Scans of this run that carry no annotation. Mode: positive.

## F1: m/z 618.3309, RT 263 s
strong (>30%): 184.0723
medium (5-30%): 103.0682 104.1073 107.9680 159.0882 226.0269 275.2898 291.1602 322.0566 324.7049 341.1569 350.8965 417.2550 447.1681 517.8382 541.1470 542.2344 601.3329

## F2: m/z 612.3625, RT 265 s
strong (>30%): 104.1069 184.0730 185.0763
medium (5-30%): 124.9956 129.0995 132.1047 149.0555 164.0768 178.1092 209.1160 245.1543 269.1368 374.2290 389.1232 489.1810 515.2107 533.2634 610.3525

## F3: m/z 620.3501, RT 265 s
strong (>30%): 184.0725
medium (5-30%): 153.0890 158.9628 185.0746 207.0605 271.0600 283.9454 336.1617 343.2408 365.2326 403.9081 419.2048 422.2028 424.2480 439.8299 487.2198 582.3455 620.3466

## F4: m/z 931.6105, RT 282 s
strong (>30%): 412.2871 430.2925 448.3022 466.3158 467.3203
medium (5-30%): 211.1036 223.0866 413.2627 449.3146 450.3260 468.3128 469.3154 555.2224 574.7917 753.8936 819.2551 837.4463 844.1980

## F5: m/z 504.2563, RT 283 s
strong (>30%): 504.2632
medium (5-30%): 117.0494 188.9168 199.9800 211.1469 219.1066 245.0732 275.1546 293.0890 323.1292 337.0489 341.1887 399.6596 460.2924 470.2557 472.1738 486.2515 502.4684

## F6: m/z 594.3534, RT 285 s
strong (>30%): 132.1010 558.3502 559.3450 576.3555 577.3625
medium (5-30%): 104.1063 155.0480 162.1402 219.1156 259.9607 365.0845 480.0426 492.1128 506.6820 507.2780 513.1172 537.2217 592.2957

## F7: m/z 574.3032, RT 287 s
strong (>30%): 184.0723 185.0750
medium (5-30%): 161.1331 173.1308 181.0247 257.9366 279.1503 290.8821 338.1021 374.4485 375.0033 378.6696 395.2083 397.1691 452.8298 467.0247 475.2624 519.8151

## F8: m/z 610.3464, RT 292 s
strong (>30%): 524.2814 525.2896
medium (5-30%): 102.0948 104.1056 132.1007 176.0971 245.1356 306.1580 379.1808 386.2549 439.1666 444.2526 478.2780 506.2790 507.2825 508.2777 526.2903 574.3434

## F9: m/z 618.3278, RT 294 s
strong (>30%): 184.0747
medium (5-30%): 107.9681 120.0876 194.9381 279.0837 304.9091 344.1928 370.8641 385.1566 404.2802 413.2001 423.1461 431.2324 433.2591 450.8372 470.4285 533.2721 563.2419

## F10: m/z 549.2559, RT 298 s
strong (>30%): 132.1026 175.1162 198.9571 267.1036 271.1716 282.9471 315.0456 323.6663 325.2076 329.1566 347.1753 348.6899 358.1100 358.1433 386.8342 387.2179 444.1187 451.5054

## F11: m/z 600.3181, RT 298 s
strong (>30%): 184.0738
medium (5-30%): 66.9985 99.0771 104.1106 107.0849 120.0811 127.0331 136.0777 186.0747 204.0988 211.1124 262.9225 296.9690 298.9890 354.1479 366.1729 399.2105 467.2142

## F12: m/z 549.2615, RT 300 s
strong (>30%): 439.1707 549.2665
medium (5-30%): 146.1085 193.0974 213.0715 229.9214 251.1231 282.0840 293.0448 309.1845 327.1375 359.1198 366.4240 376.8863 388.8524 461.6684 534.3341 547.2529

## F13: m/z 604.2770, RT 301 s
strong (>30%): 184.0725
medium (5-30%): 95.0849 99.0492 99.0769 124.9984 147.1193 152.1104 211.1120 229.1566 231.1353 241.1385 273.1509 310.2208 323.0752 401.2628 402.2634 419.2840 420.2664

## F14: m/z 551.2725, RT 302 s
strong (>30%): 549.2604 551.2785
medium (5-30%): 162.1324 193.0835 241.0985 259.0703 262.9337 303.1636 335.1116 359.1194 359.1472 369.1949 373.1363 414.9251 419.1314 499.2370 531.3853 548.2499

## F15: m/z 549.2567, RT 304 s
strong (>30%): 107.0870 157.0418 158.0459 159.1286 184.0794 186.0449 209.0558 229.2009 267.1166 280.9221 293.1029 307.1061 359.1348 385.1491 462.2376 477.2604 534.3627 547.2596

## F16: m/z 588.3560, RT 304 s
strong (>30%): 184.0742
medium (5-30%): 124.0497 185.0784 185.1051 187.1459 194.1138 215.1800 226.1320 241.1637 253.9062 264.1552 373.1944 400.9182 416.4918 473.1997 496.8791 511.3111 553.2739

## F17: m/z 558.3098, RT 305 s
strong (>30%): 184.0728
medium (5-30%): 104.1062 107.9702 124.9990 145.1010 171.1204 173.0235 185.1258 192.1364 236.1512 239.1189 258.1061 267.0906 280.1555 319.1103 369.9565 477.3256 538.3587

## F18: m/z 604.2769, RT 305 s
strong (>30%): 104.1082 184.0725 241.1444 602.3430
medium (5-30%): 135.0859 146.9831 185.0772 199.1508 235.1472 269.1305 281.1824 327.2385 359.1389 419.2813 493.1773 523.1738 549.2600 584.3234

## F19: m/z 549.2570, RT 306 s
strong (>30%): 159.1185 163.0639 191.0290 201.0341 203.0595 269.1467 321.0863 333.1946 358.1250 378.0734 387.2116 406.2995 408.9353 410.1556 415.2781 488.1649 530.3906 547.2568

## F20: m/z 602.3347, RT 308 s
strong (>30%): 184.0723
medium (5-30%): 99.0770 104.1094 106.0658 121.1016 147.0457 175.0423 181.0327 185.0769 237.0797 264.0589 264.9060 293.0924 318.1083 396.8874 420.2200 427.2539 564.1113

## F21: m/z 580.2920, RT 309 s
strong (>30%): 184.0740 288.9252 397.2328 398.2299 521.2296 578.3728
medium (5-30%): 104.1114 195.0630 204.0376 252.1521 300.9326 313.9652 321.1609 395.2147 409.4019 451.2173 515.0523 561.3470

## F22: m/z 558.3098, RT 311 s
strong (>30%): 184.0727
medium (5-30%): 104.1067 125.0023 185.0766 540.3066 541.3210
weak (<5%): 105.0782 119.0843 121.0950 158.9704 170.1585 215.1216 361.0988 395.2043 405.1931 455.2936 523.3065 556.3768

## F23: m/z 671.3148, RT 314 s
strong (>30%): 129.1026 132.1047 157.0989 193.1167 201.1298 288.9166 344.1409 355.1631 370.1054 457.2359 482.8454 509.2799 510.2849 513.3600 526.2822 585.1388 669.1796 669.3328

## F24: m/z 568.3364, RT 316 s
strong (>30%): 442.2445
medium (5-30%): 91.0667 104.1077 111.0376 115.0513 141.0437 158.9628 162.9926 163.1095 184.0386 184.0710 193.0807 337.1255 337.1803 345.6562 364.0885 365.0650 443.2375

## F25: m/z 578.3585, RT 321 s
strong (>30%): 104.1066 560.3574 578.3670
medium (5-30%): 132.1012 178.1085 184.0729 386.2143 561.3612 562.3641 563.3658 576.3514
weak (<5%): 105.1097 146.9804 169.1059 344.1481 491.2931 505.2218 575.2761

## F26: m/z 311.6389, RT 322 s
strong (>30%): 104.1094 115.0513 125.0008 162.9479 184.0710 240.0982
medium (5-30%): 133.1038 157.1002 181.0288 182.0542 192.9534 197.0469 198.9662 210.9675 221.0726 235.1346 239.0878 296.0572

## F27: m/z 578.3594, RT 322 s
strong (>30%): 104.1071 132.1027 184.0715 560.3556 561.3622
medium (5-30%): 119.0856 123.0366 125.0602 133.1155 175.1082 178.1063 203.1021 386.2108 387.2140 394.9553 468.2614 562.3790 576.3483

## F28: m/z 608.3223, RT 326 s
strong (>30%): 146.9832 423.2498 425.2607 505.2410 531.2428 547.2495 548.2429 549.2565 608.3243
medium (5-30%): 161.1333 233.1224 385.2561 386.8620 421.2535 426.2687 464.7573 550.2604 551.2715

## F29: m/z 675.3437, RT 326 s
strong (>30%): 145.0483 159.1160 161.1322 163.0600 175.1480 213.1687 241.1943 242.2015 259.2061 333.2365 351.2520 673.3414
medium (5-30%): 147.1161 157.0984 185.1335 257.1893 260.2079 277.2176

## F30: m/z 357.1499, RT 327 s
strong (>30%): 147.0312 156.0356 228.0554 237.0614 276.1308 293.0544 311.0672 315.1622
medium (5-30%): 133.1003 158.9970 170.9960 182.0328 191.0349 194.1006 195.1037 201.0094 219.0445 233.0298

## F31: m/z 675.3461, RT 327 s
strong (>30%): 161.1318 163.0616 171.1162 241.1944 242.1960 259.2037 333.2446 351.2510
medium (5-30%): 109.1033 121.1026 127.0410 143.0838 147.1176 163.1490 164.0643 175.1481 177.1269 185.1299

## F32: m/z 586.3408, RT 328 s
strong (>30%): 184.0727
medium (5-30%): 104.1074 185.0744 186.0775 405.2996 568.3436
weak (<5%): 123.1139 124.9998 173.0163 181.0222 187.1459 189.1250 203.1561 258.1179 331.2595 339.3367 349.1324 550.3337

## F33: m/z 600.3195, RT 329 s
strong (>30%): 184.0722
medium (5-30%): 181.0194 185.0774 226.0331 239.0921 312.1225 359.2330 389.1628 421.1344 474.2240 475.2251 481.3994 504.8735 541.2686 543.3105
weak (<5%): 401.2208 429.3132 434.2010

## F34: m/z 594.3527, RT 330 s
strong (>30%): 132.1015 176.0894 306.1522 346.1877 468.2561
medium (5-30%): 104.1070 133.1062 234.1344 307.1524 331.0977 347.1887 386.2177 387.2214 388.2284 406.3060 416.2239 469.2660 508.2810

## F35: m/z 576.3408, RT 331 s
strong (>30%): 104.1068 184.0727 560.3539 576.3486
medium (5-30%): 132.1042 158.9656 186.0776 191.9269 221.1383 262.9697 339.1756 343.0533 351.1584 392.8780 397.1537 446.1218 452.2588 545.3636

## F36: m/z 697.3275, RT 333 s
strong (>30%): 247.0840 288.9203 356.9135 357.1504 370.9027 406.9297 432.8547 444.8950 455.1113 468.2171 535.2936 600.7971 618.3923 628.3714 629.3828 653.8151 658.7144 695.3472

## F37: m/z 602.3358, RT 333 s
strong (>30%): 184.0720
medium (5-30%): 104.1069 166.0585 267.1817 299.2403 331.1310 385.2663 386.1653 387.2845 393.1776 394.1884 395.2089 403.2967 423.2283 457.8709 476.4695 561.1850 598.1513

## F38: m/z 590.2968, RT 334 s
strong (>30%): 184.0726 387.2896 405.2995
medium (5-30%): 104.1069 106.0535 121.1168 175.1396 185.0771 263.1983 269.2216 293.1454 295.2399 306.1529 346.1929 388.2891 418.2930 576.3479 588.3765

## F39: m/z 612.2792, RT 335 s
strong (>30%): 207.9962
medium (5-30%): 120.9701 184.0710 194.9991 201.1242 220.9278 221.1586 307.1580 324.8807 387.3036 388.2789 427.2876 488.0589 507.2481 508.2607 510.2040 526.2594 580.2388

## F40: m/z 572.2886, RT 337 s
strong (>30%): 387.2873 388.2946
medium (5-30%): 105.0659 117.0730 129.0604 131.0826 145.0984 171.1220 195.0991 211.1517 233.1613 261.1825 263.1757 313.2488 315.2712 369.2706 389.2916 569.8826

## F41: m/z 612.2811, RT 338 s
strong (>30%): 207.9977
medium (5-30%): 137.0450 184.0723 210.0122 211.0340 300.9083 387.2825 388.2924 425.2697 426.2675 427.2840 431.3001 446.8440 467.3124 507.2450 551.2583 594.2852 595.2848

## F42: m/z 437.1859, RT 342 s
strong (>30%): 437.1909
medium (5-30%): 93.0699 107.0849 112.9923 132.0660 141.0438 161.0952 183.9659 184.0793 193.8837 196.1320 199.1479 202.1162 227.1296 245.1045 247.0588 265.0681 303.1234

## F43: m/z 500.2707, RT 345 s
strong (>30%): 131.0859 155.0827 161.1336 359.2600
medium (5-30%): 95.0820 104.1278 107.0875 119.0876 129.0548 158.1060 159.1161 167.1503 173.1288 201.1620 216.0568 290.1089 365.1835 447.8677

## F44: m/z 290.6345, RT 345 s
strong (>30%): 104.1078 112.9890 125.0022 136.9304 162.9464 166.0627 180.9556 181.0245 184.0730 240.1001
medium (5-30%): 117.0690 118.9246 119.0877 139.0318 158.0372 203.0596 211.0676 254.1187

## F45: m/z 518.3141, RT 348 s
strong (>30%): 184.0732
medium (5-30%): 98.9850 104.1075 107.9647 124.9980 146.9816 169.0520 185.0784 233.0768 245.0892 291.1201 311.2625 313.2891 347.1162 365.9294 404.4967 416.1671 429.1447

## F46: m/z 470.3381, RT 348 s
strong (>30%): 236.1500
medium (5-30%): 161.0045 162.1099 221.1324 227.0818 237.1566 244.0466 257.1225 276.1297 300.9124 309.2478 334.1546 351.9755 405.1534 452.3391 455.2346 455.3620 461.8443

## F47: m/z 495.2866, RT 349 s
strong (>30%): 105.0682 107.0862 109.0280 121.1004 133.0981 161.1312 171.1138 173.1299 184.0725
medium (5-30%): 119.0842 150.1633 157.0928 175.1469 183.1007 184.1011 189.1278 235.1322 405.2651

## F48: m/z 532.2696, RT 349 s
strong (>30%): 104.1055 171.1180 177.0891 178.1075 184.0700 211.1907 229.0715 256.7589 276.1278 280.1158 405.6905 443.1131 457.5263 477.2173 496.2631 507.4936 512.2209 522.2643

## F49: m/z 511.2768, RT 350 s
strong (>30%): 104.1075 132.1035
medium (5-30%): 133.1079 147.0410 159.1060 161.1357 167.1399 172.1215 207.0091 231.1785 252.1428 253.0348 259.1999 261.1074 292.1257 397.9310 403.7122 426.1893

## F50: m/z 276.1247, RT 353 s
strong (>30%): 131.0018 156.0344 191.0215
medium (5-30%): 97.0296 98.9735 103.0542 106.0761 120.9812 121.1038 133.0604 133.0982 152.9882 159.1153 167.0201 168.0700 185.0472 192.9344 217.0348

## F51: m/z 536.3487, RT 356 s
strong (>30%): 104.1072 132.0997 536.3566
medium (5-30%): 105.1086 149.1020 200.0396 203.0371 251.1109 270.1243 366.1029 473.2219
weak (<5%): 133.1086 135.1116 146.0799 184.0701 249.0464 252.1401 281.1393

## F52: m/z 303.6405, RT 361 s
strong (>30%): 104.1075 112.9900 119.0843 124.9998 166.0624 180.9574 181.0271 184.0716 216.9761 240.0993
medium (5-30%): 136.9310 202.0653 212.2706 229.0532 236.9818 239.1250 244.1054 295.1198

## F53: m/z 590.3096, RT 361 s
strong (>30%): 146.9811 385.2725 405.2979 407.2536 531.2477 532.2521
medium (5-30%): 175.1451 240.0974 296.0437 331.2623 343.1873 350.2808 386.2745 387.2939 407.3284 408.2564 532.1510 590.3149

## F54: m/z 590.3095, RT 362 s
strong (>30%): 146.9813 385.2746 405.2982 407.2521 531.2473 532.2540
medium (5-30%): 107.0828 121.1016 173.0156 184.0724 260.0504 349.2766 350.2774 386.2726 406.3009 408.2611 503.2752 533.2493

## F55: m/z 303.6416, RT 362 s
strong (>30%): 125.0014 184.0730 198.9687 212.2358
medium (5-30%): 104.1061 121.0666 129.0656 139.0349 151.0424 157.1006 158.0370 181.0277 213.2421 216.9842 240.1040 241.1037 249.0762 265.1102

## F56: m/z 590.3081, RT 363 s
strong (>30%): 146.9800 184.0734 405.3025
medium (5-30%): 95.0869 104.1135 117.0689 207.0978 249.1622 269.1205 331.2674 349.2789 385.2735 406.3034 407.2570 504.2656 531.2394 532.2482 590.3123

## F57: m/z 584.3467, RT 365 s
strong (>30%): 525.2819 526.2864
medium (5-30%): 184.0707 425.2596 426.2741 481.2574 527.2888
weak (<5%): 91.0591 104.1083 125.0023 202.0567 277.1322 287.0997 304.1555 369.2102 482.2686 528.2865 562.3726

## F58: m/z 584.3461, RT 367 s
strong (>30%): 525.2877 526.2857
medium (5-30%): 107.9639 171.0760 209.1159 226.9464 345.1976 369.1948 381.1052 395.2476 425.2732 451.0229 463.2045 473.2683 484.8942 513.3005 527.2797 562.4059

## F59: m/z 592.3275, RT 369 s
strong (>30%): 146.9818 387.2859 533.2631 534.2690
medium (5-30%): 121.0973 147.1158 147.9812 148.9876 266.1157 329.1854 376.0254 388.2965 409.2740 410.2736 421.0856 502.8010 533.3245 592.3302

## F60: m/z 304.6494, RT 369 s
strong (>30%): 104.1054 105.0722 125.0179 130.9978 131.0798 139.0345 159.1147 165.0061 181.0215 184.0747 192.9565 209.9429 240.0374 240.1016 244.9177 247.9857 277.1390
medium (5-30%): 118.9215

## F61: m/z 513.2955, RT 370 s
strong (>30%): 125.0224 132.0957 163.1478 174.0591 177.0360 183.0467 185.0418 187.0751 203.0482 233.0948 234.0956 238.1198 246.1557 256.9085 290.1563 315.1727 372.0764 441.1626

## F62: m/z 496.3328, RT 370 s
strong (>30%): 184.0723
medium (5-30%): 141.0887 157.0617 185.0770 202.0427 223.0957 236.1431 286.1127 307.1583 315.2010 323.2152 333.2419 365.8492 373.2366 387.2061 407.2709 432.1179 479.2144

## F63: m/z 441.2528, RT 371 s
strong (>30%): 173.0786 331.1534 441.2571
medium (5-30%): 109.1002 119.0847 143.0886 145.1000 175.1241 212.1171 233.0889 245.0829 280.2089 307.0539 315.1906 339.0655 367.2067 383.1911 413.8602

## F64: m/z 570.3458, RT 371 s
strong (>30%): 184.0727
medium (5-30%): 104.1044 125.0024 146.9843 157.1007 185.0794 233.0891 258.1053 265.0909 271.1094 305.1186 307.2240 340.1217 362.1626 363.2943 364.3094 387.2979 405.1654

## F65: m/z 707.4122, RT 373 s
strong (>30%): 441.2612
medium (5-30%): 179.1048 195.0661 222.1218 257.1766 291.1132 356.9173 357.1580 368.1445 378.1201 383.0040 403.2887 420.2653 439.2086 442.1874 442.2609 442.3214 443.2590

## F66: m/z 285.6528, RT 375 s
strong (>30%): 98.9879 104.1074 109.0648 112.9923 125.0001 141.8935 162.9483 167.0472 175.0190 181.1024 184.0711 185.1365 207.0262 210.9683 228.9768 234.9366 240.0317 246.9806

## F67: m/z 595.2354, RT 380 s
strong (>30%): 124.9924 144.9851 162.9419 184.0746 246.9601 249.0177 258.9749 264.9651 265.9663 282.9789 300.9900 313.2007 323.0005 331.2220 357.0089 369.2259 375.0311 409.1486

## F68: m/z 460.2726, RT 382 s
strong (>30%): 176.9918 417.2370
medium (5-30%): 120.9651 145.9974 177.9936 195.0007 267.2849 337.2709 364.9656 399.2276 418.2398 419.2444
weak (<5%): 164.0157 210.9627 228.9818 266.2838 451.2097 452.2137

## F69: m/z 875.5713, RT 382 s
strong (>30%): 438.2959
medium (5-30%): 420.2864 439.3036 440.2919
weak (<5%): 104.1074 155.0117 159.1134 198.0540 266.2820 284.2904 289.1367 371.1707 395.2611 439.2383 440.2474 454.2846 504.3479 678.4269

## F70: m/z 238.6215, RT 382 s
strong (>30%): 136.9314 172.9509
medium (5-30%): 97.1021 118.0766 118.9215 125.0490 137.1313 147.1085 152.1106 154.9407 159.0507 162.9495 164.1074 174.9423 180.9685 198.9669 210.9677 211.9675

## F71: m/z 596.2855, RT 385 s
strong (>30%): 207.9979 389.3018 535.2768
medium (5-30%): 120.9678 146.9805 184.0767 208.8544 209.0040 318.1335 342.9463 371.2094 386.1731 390.3116 401.2331 411.2893 509.2506 510.2707 594.3517

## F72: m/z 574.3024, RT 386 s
strong (>30%): 184.0735 389.3048 390.3057
medium (5-30%): 95.0855 109.1171 145.1023 147.1186 161.1357 163.1096 174.0249 187.1458 206.1967 237.1442 275.0986 330.0851 391.3051 401.2728 497.1407

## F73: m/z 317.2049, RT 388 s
strong (>30%): 95.0852 105.0685 107.0490 117.0690 119.0863 129.0710 131.0872 133.0976 159.0786
medium (5-30%): 91.0552 93.0761 120.0569 145.0999 159.1158 171.0804 183.0814 184.1277 191.1073

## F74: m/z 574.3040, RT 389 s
strong (>30%): 98.9881 184.0732 389.3021
medium (5-30%): 104.1067 106.0491 121.1048 135.1135 145.1023 147.1173 155.0137 173.0213 203.1781 231.2071 315.2695 390.3057 467.8077 571.3358 572.3858

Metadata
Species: Acropora yongei
Acquired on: maXis
Preparation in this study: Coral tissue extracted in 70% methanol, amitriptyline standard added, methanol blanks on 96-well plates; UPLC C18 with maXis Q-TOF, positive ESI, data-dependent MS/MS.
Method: C18 UPLC, positive ESI, maXis Q-TOF
Material: coral tissue extract
Extract: 70% methanol
Data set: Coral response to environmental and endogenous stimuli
